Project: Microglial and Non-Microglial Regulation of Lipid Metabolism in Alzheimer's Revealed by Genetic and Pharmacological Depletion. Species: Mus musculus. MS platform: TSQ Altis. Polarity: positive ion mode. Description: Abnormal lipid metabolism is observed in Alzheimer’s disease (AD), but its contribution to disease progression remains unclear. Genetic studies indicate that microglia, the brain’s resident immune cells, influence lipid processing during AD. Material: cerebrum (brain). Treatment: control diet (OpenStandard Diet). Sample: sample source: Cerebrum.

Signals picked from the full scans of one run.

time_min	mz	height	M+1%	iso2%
0.17	916.3	5.9e4	-	-
0.25	991.6	4.5e4	-	-
0.27	930.8	6.0e4	-	-
0.27	989.0	5.3e4	-	-
0.27	997.3	3.6e4	-	-
0.30	939.8	5.9e4	-	-
0.32	865.1	4.5e4	-	-
0.32	980.4	4.4e4	-	-
0.33	524.5	4.9e4	-	-
0.33	996.4	4.8e4	-	-
0.33	969.2	4.7e4	-	-
0.33	992.8	4.6e4	-	-
0.35	910.2	5.8e4	-	-
0.37	944.8	5.6e4	-	-
0.37	981.4	4.2e4	-	-
0.38	950.0	4.2e4	-	-
0.40	536.2	5.6e4	-	-
0.40	876.4	5.3e4	-	-
0.42	591.0	6.0e4	-	-
0.42	852.1	5.5e4	-	-
0.42	978.3	5.0e4	-	-
0.42	933.1	4.4e4	-	-
0.42	956.9	4.1e4	-	-
0.43	956.2	6.0e4	-	-
0.43	867.1	5.9e4	-	-
0.43	623.1	5.7e4	-	-
0.43	580.8	5.5e4	-	-
0.43	920.3	4.8e4	-	-
0.43	979.8	4.6e4	-	-
0.43	650.8	4.4e4	-	-
0.43	903.7	4.3e4	-	-
0.43	582.3	4.2e4	-	-
0.43	939.1	3.0e4	-	-
0.45	570.2	5.8e4	-	-
0.45	984.6	5.3e4	-	-
0.45	918.1	4.5e4	89	-
0.45	951.5	4.5e4	-	-
0.45	538.6	4.0e4	-	-
0.45	974.9	3.7e4	-	-
0.47	958.7	5.3e4	-	-
0.47	935.9	4.9e4	-	-
0.47	907.6	4.6e4	-	-
0.47	875.8	4.4e4	-	-
0.47	562.7	4.2e4	-	-
0.48	537.9	5.9e4	-	-
0.48	996.0	5.5e4	-	-
0.48	668.1	4.5e4	-	-
0.48	884.9	4.0e4	-	-
0.48	946.0	3.3e4	-	-
0.48	981.8	2.7e4	-	-
0.50	684.6	5.1e4	-	-
0.50	924.8	5.0e4	-	-
0.50	909.2	4.4e4	-	-
0.50	871.2	4.4e4	-	-
0.50	962.4	4.4e4	-	-
0.50	647.9	3.6e4	-	-
0.52	646.3	4.4e4	-	-
0.52	634.0	4.3e4	-	-
0.52	656.1	4.1e4	-	-
0.52	845.2	3.8e4	-	-
0.52	956.6	3.1e4	-	-
0.52	517.9	2.8e4	-	-
0.52	968.4	2.2e4	-	-
0.53	626.2	5.8e4	-	-
0.53	803.2	5.1e4	-	-
0.53	935.6	4.4e4	-	-
0.53	891.2	2.9e4	-	-
0.55	870.0	5.4e4	-	-
0.55	517.2	4.6e4	-	-
0.55	690.9	3.9e4	-	-
0.55	927.4	3.7e4	-	-
0.55	562.3	3.1e4	-	-
0.55	592.0	2.7e4	-	-
0.57	753.2	3.9e4	-	-
0.57	965.3	3.1e4	-	-
0.57	949.9	2.8e4	-	-
0.58	972.1	5.2e4	-	-
0.58	743.2	4.3e4	-	-
0.58	925.3	4.0e4	-	-
0.58	684.0	3.8e4	-	-
0.58	999.6	2.3e4	-	-
0.58	876.8	2.1e4	-	-
0.58	588.1	2.1e4	-	-
0.60	596.8	5.1e4	-	-
0.60	728.3	3.4e4	-	-
0.60	539.5	2.9e4	-	-
0.60	571.0	2.5e4	-	-
0.60	963.2	2.0e4	-	-
0.62	862.5	5.7e4	-	-
0.62	611.4	5.7e4	-	-
0.62	640.5	5.0e4	60	-
0.62	536.3	5.0e4	-	-
0.62	849.9	4.9e4	-	-
0.62	975.9	4.0e4	-	-
0.62	568.9	3.6e4	-	-
0.62	892.7	3.2e4	-	-
0.62	720.7	3.1e4	-	-
0.62	625.7	3.1e4	-	-
0.62	853.2	3.0e4	-	-
0.62	963.9	2.5e4	-	-
